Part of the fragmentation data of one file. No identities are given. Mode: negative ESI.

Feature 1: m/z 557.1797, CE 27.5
59.0125(999); 71.0125(375); 83.0488(78); 85.0283(90); 89.0233(373)
95.0127(86); 101.0234(185); 107.0127(129); 113.0231(133); 119.0338(120)
123.0078(160); 125.0235(416); 135.0434(57); 151.0031(91); 161.0451(96)
168.0060(79); 169.0135(450); 175.0406(64); 179.0555(81); 211.0241(94)
271.0456(77); 275.0190(119); 300.9986(118); 311.0933(162); 326.1151(99)
341.1408(251); 381.1441(67); 497.2758(102)

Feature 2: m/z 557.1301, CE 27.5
59.0125(513); 69.0333(59); 71.0125(167); 85.0281(67); 89.0232(78)
95.0127(56); 97.0282(58); 101.0232(93); 107.0127(166); 108.0206(78)
109.0284(73); 113.0232(58); 123.0077(168); 125.0234(819); 137.0235(75)
139.0026(65); 140.0105(66); 151.0027(136); 153.0184(84); 168.0055(76)
169.0134(907); 197.0600(64); 211.0229(43); 313.0565(293); 405.2122(110)
449.0713(50); 521.3344(46); 557.1306(999)

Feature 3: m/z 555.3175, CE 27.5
59.0125(999); 96.9589(57); 209.1178(270); 211.1334(380)

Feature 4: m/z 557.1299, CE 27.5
59.0125(230); 71.0125(138); 91.0177(308); 101.0232(59); 107.0127(158)
109.0284(295); 123.0077(215); 125.0233(672); 135.0078(651); 139.0026(72)
151.0027(125); 153.0184(819); 168.0054(88); 169.0134(919); 185.0235(113)
193.9850(267); 242.0216(65); 243.0295(164); 269.0089(180); 287.0196(61)
313.0564(370); 329.0302(250); 389.0513(298); 422.0846(106); 449.0723(999)
450.0766(100); 466.0755(103); 557.1298(460)

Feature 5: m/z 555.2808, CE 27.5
59.0125(999); 61.9870(41); 71.0125(236); 85.0283(72); 89.0232(304)
101.0233(134); 113.0234(103); 119.0340(138); 123.0077(54); 125.0234(91)
149.0238(51); 150.0313(220); 165.0549(239); 169.0135(124); 195.0656(166)
297.1862(211); 329.1395(50); 477.2482(70); 495.2607(59)

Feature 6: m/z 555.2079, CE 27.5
59.0125(254); 65.0019(163); 71.0125(180); 80.9969(132); 83.0126(201)
85.0282(132); 87.0076(190); 95.0126(299); 101.0233(82); 111.0077(946)
113.0231(94); 123.0078(271); 125.0235(269); 127.0026(198); 136.9869(130)
139.0027(740); 141.0186(81); 151.0029(81); 154.9976(252); 166.9977(337)
168.0055(136); 169.0134(335); 182.9928(201); 271.0453(102); 443.1536(110)
537.1978(999); 538.1979(147); 555.2046(298)

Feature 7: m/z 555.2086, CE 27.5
59.0125(206); 67.0176(99); 71.0127(108); 83.0126(72); 85.0283(47)
89.0232(70); 95.0127(330); 96.9587(72); 97.0284(56); 101.0232(59)
107.0126(55); 111.0077(255); 113.0232(63); 123.0078(400); 125.0234(277)
139.0028(546); 141.0185(69); 165.9894(43); 166.9977(999); 168.0042(44)
169.0133(330); 185.0083(231); 211.0238(52); 271.0457(53); 300.9990(75)
537.1978(600); 538.2043(89); 555.2084(347)

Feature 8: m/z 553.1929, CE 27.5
59.0126(187); 71.0126(117); 83.0126(59); 85.0281(45); 89.0231(62)
95.0125(59); 101.0231(57); 107.0128(127); 111.0076(121); 113.0233(50)
123.0076(151); 124.0157(42); 125.0234(345); 127.0028(63); 136.9873(65)
139.0027(143); 140.0106(163); 141.0181(34); 151.0026(86); 155.0703(42)
166.9974(45); 168.0057(144); 169.0134(470); 289.0715(86); 300.9999(55)
307.0821(49); 331.1920(118); 553.1917(999)

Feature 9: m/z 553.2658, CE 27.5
59.0125(999); 71.0125(84); 101.0231(51); 161.0448(63)

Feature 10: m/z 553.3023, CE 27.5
58.0046(41); 59.0125(873); 61.9870(123); 71.0126(693); 72.9918(55)
85.0284(147); 87.0076(56); 89.0232(999); 95.0128(48); 96.9590(40)
101.0233(344); 113.0234(294); 119.0340(385); 123.0076(40); 125.0234(120)
143.0339(92); 149.0447(44); 161.0450(104); 169.0137(115); 179.0555(379)
300.9994(57); 347.2592(140); 373.2381(184); 391.2485(268)

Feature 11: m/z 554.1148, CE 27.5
59.0126(999); 61.9871(993); 71.0126(221); 87.0076(116); 96.9589(318)
107.0128(214); 125.0146(158); 125.0235(891); 137.9843(137); 147.0080(169)
151.9565(114); 165.0184(175); 169.0132(979); 175.0032(150); 176.0103(223)
202.9974(209); 235.0237(146); 246.9881(287); 279.0148(978); 299.9897(181)
300.9982(722); 302.0014(170); 331.2272(445); 332.2320(313); 373.0144(142)
430.0591(140); 491.1185(294); 552.2574(137)

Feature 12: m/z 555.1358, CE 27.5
59.0126(168); 71.0125(150); 85.0282(47); 89.0231(102); 95.0126(89)
96.9588(108); 101.0232(103); 107.0128(101); 111.0076(48); 113.0233(50)
123.0077(271); 125.0235(434); 137.0233(46); 139.0028(88); 140.0107(63)
151.0028(127); 166.9981(54); 168.0055(112); 169.0135(570); 170.0167(51)
211.0243(198); 271.0457(222); 300.9994(137); 302.0023(74); 331.0671(55)
403.1246(999); 404.1284(88); 555.1353(581)

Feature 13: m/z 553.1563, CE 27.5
59.0125(45); 71.0126(49); 101.0232(54); 107.0127(335); 123.0077(79)
125.0234(772); 169.0134(999); 553.1552(654)

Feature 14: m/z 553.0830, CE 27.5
59.0125(115); 60.9917(97); 67.0175(82); 71.0127(97); 88.9868(601)
95.0128(125); 107.0128(114); 111.0076(150); 123.0077(161); 125.0235(305)
139.0026(236); 141.0184(64); 151.0028(135); 165.9903(46); 166.9981(409)
169.0136(410); 178.9981(50); 185.0079(67); 243.0300(79); 255.0301(231)
271.0244(361); 300.0273(608); 301.0014(68); 301.0338(329); 401.1801(68)
463.0883(999); 464.0917(149); 535.1816(186)

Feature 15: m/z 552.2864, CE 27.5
59.0124(41); 61.9871(51); 78.9578(78); 242.0786(42); 277.2172(999)
278.2211(92); 502.2941(281); 503.2993(52)

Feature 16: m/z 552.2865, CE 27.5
78.9578(286); 168.0420(50); 224.0693(101); 277.2173(999); 278.2206(105)
502.2944(662); 503.2968(106)

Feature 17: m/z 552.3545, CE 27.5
61.9871(999); 96.9591(58)

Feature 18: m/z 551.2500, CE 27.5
59.0125(75); 71.0125(53); 123.0077(76); 124.0156(66); 125.0234(94)
133.0285(328); 135.0440(81); 139.0390(42); 161.0235(999); 162.0270(49)
169.0134(97); 179.0341(41); 300.9989(56); 551.2504(762)

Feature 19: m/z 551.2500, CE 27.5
59.0125(63); 71.0125(46); 125.0234(69); 133.0285(293); 135.0443(73)
161.0236(999); 162.0269(44); 169.0135(86); 551.2507(654)

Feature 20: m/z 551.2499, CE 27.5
133.0285(383); 135.0442(83); 161.0235(999); 162.0270(51); 551.2496(770)

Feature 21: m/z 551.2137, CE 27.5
59.0125(816); 71.0125(520); 73.0282(85); 85.0284(177); 87.0073(79)
89.0234(538); 95.0126(105); 101.0232(269); 107.0127(157); 113.0232(173)
119.0338(217); 123.0075(226); 125.0235(721); 135.0435(94); 151.0028(198)
160.0156(81); 168.0059(105); 169.0134(999); 298.0872(85); 301.0003(400)
341.1036(581); 342.1067(92); 356.1262(152); 371.1500(622); 389.1525(80)
399.1290(407); 403.1240(209); 413.1091(269)

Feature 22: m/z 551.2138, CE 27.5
59.0125(999); 71.0126(652); 72.9919(61); 85.0284(102); 89.0232(885)
95.0126(69); 101.0233(394); 113.0233(258); 116.9278(76); 119.0340(389)
123.0077(88); 125.0235(169); 132.0209(73); 134.0362(86); 143.0343(78)
150.0314(99); 160.0158(311); 161.0240(70); 161.0449(74); 165.0545(90)
169.0135(225); 175.0392(354); 179.0552(157); 193.0493(85); 300.9989(81)
337.0932(164); 371.1495(301); 503.1551(223)

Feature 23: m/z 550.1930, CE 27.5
59.0125(59); 108.0206(128); 138.0187(999); 411.1659(51)

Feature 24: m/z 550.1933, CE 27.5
59.0125(42); 108.0206(112); 138.0187(999); 411.1658(55)

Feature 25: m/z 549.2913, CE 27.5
55.0175(42); 59.0125(999); 61.9871(121); 71.0126(501); 73.0282(154)
83.0126(88); 85.0283(251); 89.0232(113); 95.0127(44); 96.9587(68)
99.0076(86); 101.0233(469); 113.0233(207); 131.0340(438); 159.0294(44)
161.0447(212); 357.2284(979); 358.2320(101); 401.2184(45); 489.2712(95)

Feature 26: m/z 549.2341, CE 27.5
133.0285(315); 135.0442(76); 161.0235(999); 162.0268(46); 169.0132(45)
179.0342(52); 549.2342(646)

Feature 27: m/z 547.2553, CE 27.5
59.0126(63); 61.9871(60); 71.0126(56); 132.0207(213); 134.0364(214)
160.0158(963); 161.0197(47); 175.0393(999); 176.0427(55); 193.0500(225)
547.2549(923)

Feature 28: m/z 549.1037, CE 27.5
121.0284(999); 165.0184(549); 549.1038(232)

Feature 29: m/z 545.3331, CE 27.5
59.0125(999); 61.9870(40); 71.0125(410); 73.0282(115); 83.0125(76)
85.0282(189); 89.0232(68); 99.0076(53); 101.0233(297); 113.0233(177)
125.0230(80); 161.0447(309); 169.0136(73); 485.3122(930); 486.3173(154)

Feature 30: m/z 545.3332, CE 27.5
59.0125(999); 71.0125(328); 73.0282(80); 85.0283(152); 89.0232(149)
99.0077(42); 101.0232(289); 113.0233(152); 119.0340(72); 159.0291(40)
161.0447(252); 485.3118(828); 486.3168(103)

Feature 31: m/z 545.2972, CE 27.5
59.0125(267); 61.9870(80); 71.0126(154); 85.0283(48); 89.0233(146)
101.0233(152); 111.0804(183); 113.0235(78); 161.0447(79); 169.1227(87)
197.1178(995); 198.1222(56); 199.1340(55); 211.1335(123); 253.0926(515)
263.2023(50); 291.1965(273); 309.2071(999); 310.2108(74)

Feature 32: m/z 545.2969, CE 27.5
59.0125(253); 61.9870(96); 71.0126(169); 85.0283(52); 89.0231(135)
101.0232(151); 111.0804(181); 113.0234(87); 119.0340(40); 161.0446(77)
169.1226(60); 197.1177(831); 198.1206(44); 199.1330(62); 211.1333(100)
253.0927(500); 263.2013(58); 291.1967(305); 309.2070(999); 310.2105(85)

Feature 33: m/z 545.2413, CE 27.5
59.0125(999); 60.0159(94); 61.9871(103); 71.0126(119); 85.0282(44)
89.0232(51); 101.0233(80); 113.0234(48); 132.0207(176); 134.0364(243)
149.0601(50); 160.0158(699); 161.0447(54); 175.0394(589); 176.0466(58)
191.0711(94); 193.0500(384); 235.0609(409); 265.0717(270); 295.0823(455)
355.1044(50); 484.2996(40); 485.3021(58)

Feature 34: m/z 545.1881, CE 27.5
59.0125(699); 71.0126(224); 83.0128(45); 85.0284(47); 87.0077(58)
89.0232(69); 101.0235(80); 113.0233(52); 115.0026(124); 123.0076(68)
125.0235(130); 133.0128(55); 161.0961(94); 161.1329(48); 169.0134(154)
187.1123(124); 189.0918(56); 205.1230(50); 207.1026(44); 223.1336(450)
224.1379(43); 249.1135(48); 267.1237(999); 268.1275(70); 393.2130(238)
429.1767(360); 430.1830(45); 527.2161(45)

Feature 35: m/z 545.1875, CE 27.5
59.0125(667); 71.0126(246); 87.0074(45); 89.0231(96); 101.0231(40)
107.0493(75); 113.0233(52); 115.0027(155); 133.0133(57); 161.0963(104)
161.1325(57); 187.1122(193); 189.0915(59); 205.1221(58); 223.1335(592)
249.1136(56); 267.1238(999); 268.1273(90); 429.1766(253)

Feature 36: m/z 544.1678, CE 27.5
59.0125(540); 61.9871(163); 71.0125(307); 101.0232(126); 107.0127(145)
109.0285(127); 113.0233(160); 123.0078(265); 125.0234(999); 139.0027(173)
147.0078(168); 153.0545(177); 168.0054(140); 169.0134(790); 211.0241(358)
223.1334(145); 255.0297(171); 267.1237(307); 271.0463(506); 283.0245(141)
284.0327(638); 285.0407(813); 300.9985(162); 365.1027(157); 382.1043(317)
383.1131(392); 447.0922(507); 481.1719(758)

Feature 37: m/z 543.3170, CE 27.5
59.0125(999); 71.0126(81); 101.0232(60); 161.0447(69); 483.2965(128)

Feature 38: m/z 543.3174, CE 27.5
59.0125(999); 71.0125(70); 101.0232(48); 125.0235(49); 161.0448(52)
169.0134(57); 343.0455(73); 483.2968(48)

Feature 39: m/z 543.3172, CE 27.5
59.0125(999); 71.0125(56); 101.0232(42); 161.0447(69); 483.2962(128)

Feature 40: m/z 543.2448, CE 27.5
59.0125(999); 61.9871(78); 71.0126(374); 73.0282(127); 83.0126(64)
85.0283(199); 89.0232(110); 99.0077(56); 101.0233(322); 113.0233(142)
125.0235(100); 131.0340(213); 161.0448(237); 169.0133(94); 351.1813(612)
352.1848(63); 483.2236(98); 483.2967(71); 543.2428(199)

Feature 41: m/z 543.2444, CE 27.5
59.0125(999); 61.9870(87); 71.0126(405); 73.0282(145); 83.0126(40)
85.0282(112); 87.0076(62); 89.0232(430); 101.0232(233); 113.0233(123)
119.0341(59); 123.0078(50); 125.0234(66); 131.0340(431); 149.0446(323)
161.0452(54); 161.0966(90); 161.1320(51); 169.0133(96); 171.0657(62)
187.1121(111); 189.0915(64); 191.0554(180); 205.1224(76); 249.1125(68)
267.1236(47); 293.0876(62)

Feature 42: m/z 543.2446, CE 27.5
59.0125(999); 69.0333(73); 71.0126(383); 73.0282(76); 83.0126(84)
85.0283(177); 89.0232(181); 95.0126(64); 101.0232(229); 107.0128(92)
113.0233(167); 119.0339(110); 123.0077(240); 125.0234(360); 139.0025(85)
151.0027(126); 153.0550(57); 155.0705(122); 161.0444(61); 168.0056(65)
169.0134(400); 300.9996(104); 303.1600(125); 321.1708(257); 391.1968(56)
483.2234(514); 484.2268(66); 543.2482(624)

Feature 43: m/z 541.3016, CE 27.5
59.0125(915); 61.9870(71); 71.0126(498); 73.0283(159); 83.0127(80)
85.0283(219); 89.0232(198); 95.0126(40); 99.0078(74); 101.0232(381)
113.0234(211); 119.0339(69); 123.0076(40); 125.0237(69); 159.0290(57)
161.0447(391); 169.0133(51); 179.0555(55); 319.2291(45); 481.2806(999)
482.2840(151)

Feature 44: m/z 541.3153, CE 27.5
59.0124(687); 61.9872(208); 69.9344(683); 71.0126(295); 101.0233(162)
125.0233(275); 151.0028(211); 169.0134(225); 200.0488(134); 245.9061(128)
301.0003(159); 330.2586(137); 505.3395(502); 535.9313(113); 541.3156(999)

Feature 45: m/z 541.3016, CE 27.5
59.0125(915); 61.9870(71); 71.0126(498); 73.0283(159); 83.0127(80)
85.0283(219); 89.0232(198); 95.0126(40); 99.0078(74); 101.0232(381)
113.0234(211); 119.0339(69); 123.0076(40); 125.0237(69); 159.0290(57)
161.0447(391); 169.0133(51); 179.0555(55); 319.2291(45); 481.2806(999)
482.2840(151)

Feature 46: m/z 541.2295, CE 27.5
59.0126(130); 61.9869(19); 71.0126(51); 73.0282(13); 83.0125(13)
85.0282(20); 89.0232(31); 95.0126(28); 101.0231(27); 107.0128(47)
111.0076(28); 113.0234(18); 123.0078(153); 125.0234(212); 136.9869(19)
139.0027(44); 140.0107(31); 141.0186(21); 151.0028(92); 168.0059(52)
169.0135(286); 170.0168(14); 211.0243(82); 271.0460(77); 300.9994(28)
313.0576(16); 511.2188(75); 541.2294(999)

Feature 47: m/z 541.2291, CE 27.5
59.0125(67); 71.0125(37); 89.0233(18); 95.0129(18); 101.0232(19)
107.0127(44); 111.0076(24); 113.0233(12); 123.0077(128); 124.0156(15)
125.0234(229); 136.9871(12); 139.0027(35); 140.0108(31); 141.0186(18)
151.0028(78); 153.0909(13); 155.0704(13); 168.0057(65); 169.0134(297)
170.0167(17); 211.0242(172); 271.0461(165); 273.1137(12); 300.9987(68)
319.1186(12); 541.2296(999)

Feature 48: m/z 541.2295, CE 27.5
59.0125(103); 61.9871(20); 71.0126(49); 83.0126(20); 85.0283(31)
95.0126(37); 101.0232(34); 107.0128(65); 111.0077(39); 113.0232(20)
123.0077(185); 125.0234(220); 136.9869(24); 139.0026(64); 140.0105(50)
141.0184(27); 151.0027(121); 166.9979(26); 168.0055(44); 169.0134(250)
227.0347(113); 255.0296(127); 271.0468(20); 284.0323(70); 285.0399(50)
300.9986(33); 478.1431(42); 541.2286(999)

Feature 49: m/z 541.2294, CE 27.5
59.0125(999); 71.0125(155); 85.0283(52); 89.0232(46); 91.0541(76)
93.0334(104); 101.0232(101); 107.0126(76); 107.0489(107); 109.0646(107)
111.0806(64); 113.0236(86); 123.0078(66); 125.0235(187); 133.0650(69)
139.0754(73); 151.0031(49); 151.0756(61); 155.0705(680); 161.0450(44)
161.0601(60); 163.0757(105); 169.0134(237); 197.0820(97); 271.0460(54)
285.0402(85); 300.9991(153); 541.2260(198)

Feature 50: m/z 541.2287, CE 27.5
59.0125(43); 65.0020(16); 67.0176(16); 68.9969(17); 71.0126(44)
72.9917(26); 83.0126(22); 95.0127(19); 101.0234(18); 107.0130(26)
109.9999(20); 111.0077(150); 123.0077(56); 124.0158(55); 125.0234(104)
127.0026(57); 136.9871(100); 139.0027(146); 140.0106(235); 151.0028(30)
154.9980(17); 166.9982(19); 168.0056(294); 169.0134(157); 211.0237(20)
271.0456(26); 300.9988(25); 541.2297(999)

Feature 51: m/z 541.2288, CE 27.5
59.0126(23); 71.0126(20); 79.0174(10); 83.0128(9); 85.0284(12)
95.0125(15); 97.0285(8); 101.0233(11); 107.0126(27); 111.0074(15)
113.0232(10); 123.0077(131); 124.0164(11); 125.0234(126); 136.9874(14)
139.0028(37); 140.0105(27); 141.0183(24); 151.0028(83); 155.1069(11)
168.0057(30); 169.0134(183); 170.0172(9); 211.0247(13); 271.0462(9)
313.0559(14); 541.2289(999)

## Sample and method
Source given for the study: Triadica sebifera
Acquired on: Q Exactive
Project: Reference metabolome of Triadica sebifera, several tissues, redundant spectra removed
